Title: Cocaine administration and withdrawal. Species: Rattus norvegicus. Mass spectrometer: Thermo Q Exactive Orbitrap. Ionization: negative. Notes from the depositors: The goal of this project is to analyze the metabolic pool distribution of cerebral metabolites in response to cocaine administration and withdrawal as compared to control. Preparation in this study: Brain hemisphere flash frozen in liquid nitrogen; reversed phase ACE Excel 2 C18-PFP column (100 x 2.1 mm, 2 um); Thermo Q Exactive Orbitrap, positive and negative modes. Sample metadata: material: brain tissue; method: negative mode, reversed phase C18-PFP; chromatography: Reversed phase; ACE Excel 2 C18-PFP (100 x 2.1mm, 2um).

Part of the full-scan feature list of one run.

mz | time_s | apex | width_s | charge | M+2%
845.0 | 127 | 9.8e3 | 2 | - | -
617.1 | 127 | 9.2e3 | 3 | - | -
387.2 | 127 | 7.7e3 | 2 | - | -
616.2 | 127 | 7.6e3 | 5 | - | -
944.9 | 128 | 3.2e4 | 2 | 1 | -
735.2 | 128 | 1.6e4 | 2 | - | -
876.9 | 128 | 1.5e4 | 3 | - | -
685.0 | 128 | 9.7e3 | 2 | 1 | -
737.3 | 128 | 8.8e3 | 2 | - | -
402.2 | 128 | 6.7e3 | 2 | - | -
960.1 | 128 | 6.3e3 | 3 | 1 | -
993.9 | 128 | 5.9e3 | 3 | - | -
959.1 | 128 | 5.8e3 | 2 | - | -
663.0 | 128 | 5.7e3 | 2 | - | -
372.3 | 128 | 5.7e3 | 4 | - | -
481.2 | 128 | 5.6e3 | 3 | - | -
795.9 | 128 | 4.2e4 | 2 | 1 | 29
727.1 | 128 | 4.1e4 | 2 | 1 | -
751.8 | 128 | 3.1e4 | 3 | 1 | 19
744.0 | 128 | 2.7e4 | 3 | 1 | -
392.1 | 128 | 2.0e4 | 2 | 1 | -
795.0 | 128 | 1.2e4 | 2 | - | -
943.2 | 128 | 1.1e4 | 5 | - | -
835.3 | 128 | 1.0e4 | 2 | - | -
371.3 | 128 | 8.0e3 | 4 | - | -
812.0 | 128 | 8.0e3 | 4 | - | -
615.2 | 128 | 7.8e3 | 5 | - | -
394.1 | 128 | 7.0e3 | 2 | - | -
833.0 | 128 | 6.9e3 | 2 | - | -
907.1 | 128 | 5.6e3 | 3 | - | -
619.2 | 128 | 5.5e3 | 6 | - | -
967.3 | 128 | 5.4e3 | 2 | 1 | -
253.1 | 129 | 2.8e4 | 2 | - | -
772.7 | 129 | 2.4e4 | 2 | - | -
254.0 | 129 | 2.0e4 | 2 | - | -
454.1 | 129 | 1.6e4 | 3 | - | -
587.2 | 129 | 1.4e4 | 3 | - | -
440.2 | 129 | 1.3e4 | 2 | - | -
717.2 | 129 | 1.0e4 | 2 | 1 | -
524.0 | 129 | 8.2e3 | 2 | - | -
315.2 | 129 | 7.2e3 | 5 | - | -
857.0 | 129 | 6.4e3 | 3 | - | -
688.4 | 129 | 6.0e3 | 5 | - | -
974.8 | 129 | 6.0e3 | 2 | - | -
952.9 | 129 | 5.9e3 | 4 | 1 | -
648.3 | 129 | 5.0e4 | 3 | 1 | -
396.2 | 129 | 2.6e4 | 2 | 1 | -
439.3 | 129 | 2.5e4 | 2 | - | -
647.3 | 129 | 2.5e4 | 2 | - | -
603.9 | 129 | 2.3e4 | 1 | - | -
657.8 | 129 | 1.4e4 | 1 | - | -
275.1 | 129 | 1.3e4 | 2 | - | -
595.2 | 129 | 1.3e4 | 2 | - | -
438.2 | 129 | 1.1e4 | 3 | - | -
335.2 | 129 | 1.0e4 | 2 | - | -
597.3 | 129 | 1.0e4 | 3 | - | -
463.1 | 129 | 9.3e3 | 2 | - | -
652.4 | 129 | 8.6e3 | 5 | - | -
910.0 | 129 | 7.9e3 | 3 | - | -
692.1 | 129 | 7.9e3 | 2 | 1 | -
794.4 | 129 | 7.4e3 | 3 | - | -
664.2 | 129 | 7.4e3 | 4 | - | -
627.0 | 129 | 6.6e3 | 2 | - | -
958.1 | 129 | 6.5e3 | 5 | - | -
603.0 | 129 | 6.4e3 | 4 | - | -
401.1 | 129 | 6.2e3 | 4 | - | -
306.2 | 129 | 5.9e3 | 3 | - | -
888.9 | 129 | 5.9e3 | 3 | 1 | -
646.3 | 129 | 5.9e3 | 3 | - | -
360.3 | 129 | 5.5e3 | 3 | - | -
573.2 | 129 | 4.7e4 | 1 | - | -
643.4 | 129 | 3.8e4 | 2 | - | -
608.3 | 129 | 3.1e4 | 2 | 1 | -
559.3 | 129 | 3.0e4 | 2 | - | -
731.2 | 129 | 2.8e4 | 2 | 1 | 28
255.2 | 129 | 1.7e4 | 6 | - | -
642.1 | 129 | 1.2e4 | 3 | - | -
316.2 | 129 | 1.1e4 | 4 | - | -
849.3 | 129 | 1.0e4 | 2 | - | -
620.5 | 129 | 9.7e3 | 2 | - | -
588.2 | 129 | 9.7e3 | 4 | - | -
475.2 | 129 | 9.0e3 | 2 | - | -
761.1 | 129 | 8.4e3 | 5 | 1 | -
522.2 | 129 | 8.3e3 | 3 | - | -
854.3 | 129 | 7.8e3 | 8 | - | -
645.5 | 129 | 7.7e3 | 2 | - | -
309.2 | 129 | 7.6e3 | 3 | - | -
980.9 | 129 | 7.5e3 | 4 | - | -
400.3 | 129 | 7.4e3 | 4 | - | -
739.2 | 129 | 6.8e3 | 3 | - | -
791.0 | 129 | 6.6e3 | 4 | - | -
638.3 | 130 | 5.2e4 | 2 | - | -
549.2 | 130 | 3.9e4 | 2 | 1 | -
639.3 | 130 | 3.6e4 | 2 | 1 | 23
434.3 | 130 | 3.3e4 | 2 | 1 | -
705.9 | 130 | 2.3e4 | 2 | 1 | 20
844.2 | 130 | 2.2e4 | 2 | - | -
473.2 | 130 | 2.0e4 | 3 | 1 | -
637.3 | 130 | 1.5e4 | 5 | - | -
868.5 | 130 | 1.2e4 | 2 | 1 | -
885.3 | 130 | 1.1e4 | 4 | - | -
349.2 | 130 | 1.0e4 | 3 | - | -
700.2 | 130 | 9.6e3 | 4 | 1 | -
583.1 | 130 | 9.6e3 | 2 | - | -
658.4 | 130 | 9.0e3 | 1 | - | -
314.1 | 130 | 7.3e3 | 3 | - | -
792.9 | 130 | 7.1e3 | 2 | - | -
388.2 | 130 | 7.0e3 | 2 | - | -
848.3 | 130 | 6.8e3 | 4 | - | -
231.3 | 130 | 6.0e3 | 2 | - | -
471.2 | 130 | 5.9e3 | 3 | - | -
523.3 | 130 | 5.7e3 | 3 | - | -
870.2 | 130 | 5.7e3 | 6 | - | -
501.3 | 130 | 5.5e3 | 5 | - | -
340.0 | 130 | 2.8e4 | 2 | 1 | 11
178.1 | 130 | 2.1e4 | 3 | 1 | -
610.5 | 130 | 2.0e4 | 2 | 1 | 26
249.0 | 130 | 1.2e4 | 2 | - | -
654.4 | 130 | 1.0e4 | 3 | - | -
673.1 | 130 | 1.0e4 | 4 | 1 | -
548.3 | 130 | 9.9e3 | 3 | - | -
973.5 | 130 | 8.0e3 | 3 | - | -
302.2 | 130 | 7.7e3 | 3 | - | -
864.2 | 130 | 7.6e3 | 3 | 1 | -
450.1 | 130 | 7.4e3 | 4 | - | -
696.5 | 130 | 6.6e3 | 3 | - | -
485.2 | 130 | 6.6e3 | 2 | - | -
527.2 | 130 | 6.2e3 | 3 | - | -
585.2 | 130 | 6.0e3 | 2 | - | -
287.2 | 130 | 5.7e3 | 3 | - | -
839.2 | 131 | 3.8e4 | 2 | 1 | -
551.3 | 131 | 3.6e4 | 2 | 1 | -
630.8 | 131 | 2.4e4 | 3 | 1 | -
859.3 | 131 | 2.3e4 | 2 | 1 | -
445.0 | 131 | 2.0e4 | 3 | 1 | -
301.1 | 131 | 1.6e4 | 2 | - | -
553.2 | 131 | 1.5e4 | 2 | 1 | -
827.5 | 131 | 1.2e4 | 3 | 1 | -
339.3 | 131 | 1.2e4 | 3 | - | -
324.2 | 131 | 1.1e4 | 2 | - | -
374.2 | 131 | 9.4e3 | 2 | - | -
467.2 | 131 | 8.7e3 | 2 | - | -
591.2 | 131 | 8.6e3 | 2 | - | -
495.3 | 131 | 8.6e3 | 2 | - | -
197.1 | 131 | 7.6e3 | 2 | - | -
892.2 | 131 | 7.0e3 | 2 | - | -
613.1 | 131 | 6.7e3 | 5 | - | -
192.1 | 131 | 5.8e3 | 3 | - | -
536.1 | 131 | 5.8e3 | 3 | - | -
729.1 | 131 | 5.6e3 | 13 | - | -
376.2 | 131 | 5.5e3 | 2 | - | -
222.1 | 131 | 4.2e4 | 2 | 1 | -
724.2 | 131 | 1.8e4 | 2 | - | -
631.1 | 131 | 1.3e4 | 4 | - | -
350.2 | 131 | 1.3e4 | 2 | 1 | -
505.1 | 131 | 1.1e4 | 2 | 1 | -
502.2 | 131 | 8.9e3 | 4 | - | -
510.4 | 131 | 7.7e3 | 3 | - | -
582.2 | 131 | 7.7e3 | 5 | - | -
464.2 | 131 | 6.4e3 | 2 | - | -
528.1 | 131 | 6.4e3 | 3 | 1 | -
743.1 | 131 | 6.1e3 | 2 | - | -
671.2 | 131 | 6.0e3 | 4 | - | -
162.1 | 131 | 6.0e3 | 2 | - | -
952.2 | 131 | 5.8e3 | 3 | - | -
741.2 | 131 | 5.4e3 | 2 | - | -
500.4 | 132 | 9.2e3 | 4 | - | -
330.2 | 132 | 9.0e3 | 3 | 1 | -
444.3 | 132 | 8.8e3 | 3 | - | -
765.3 | 132 | 7.8e3 | 3 | - | -
884.8 | 132 | 6.0e3 | 4 | - | -
895.9 | 132 | 5.9e3 | 3 | - | -
581.1 | 132 | 5.8e3 | 4 | - | -
420.2 | 132 | 1.5e4 | 3 | 1 | -
580.1 | 132 | 7.3e3 | 3 | - | -
660.2 | 132 | 9.5e3 | 4 | 1 | -
288.1 | 132 | 9.4e3 | 2 | - | -
297.1 | 133 | 1.7e4 | 2 | - | -
654.0 | 133 | 2.4e4 | 2 | - | -
735.2 | 133 | 1.5e4 | 2 | 1 | -
378.1 | 133 | 1.1e4 | 3 | - | -
715.0 | 133 | 9.6e3 | 2 | 1 | -
737.3 | 133 | 7.6e3 | 3 | 1 | -
454.1 | 133 | 6.6e3 | 2 | - | -
833.2 | 133 | 5.6e3 | 3 | 1 | -
458.2 | 134 | 1.7e4 | 2 | 1 | -
857.3 | 134 | 1.2e4 | 2 | 1 | -
461.2 | 134 | 1.1e4 | 3 | 1 | -
227.2 | 134 | 8.4e3 | 3 | - | -
719.2 | 134 | 7.0e3 | 5 | - | -
796.1 | 134 | 5.7e3 | 3 | - | -
758.2 | 134 | 4.1e4 | 2 | 1 | -
771.2 | 134 | 1.1e4 | 2 | - | -
770.3 | 134 | 8.8e3 | 4 | - | -
867.4 | 134 | 6.5e3 | 2 | - | -
414.2 | 135 | 3.8e4 | 3 | 1 | -
373.1 | 135 | 2.6e4 | 2 | - | -
518.2 | 135 | 1.1e4 | 2 | - | -
460.2 | 135 | 9.6e3 | 2 | - | -
607.2 | 135 | 9.2e3 | 2 | - | -
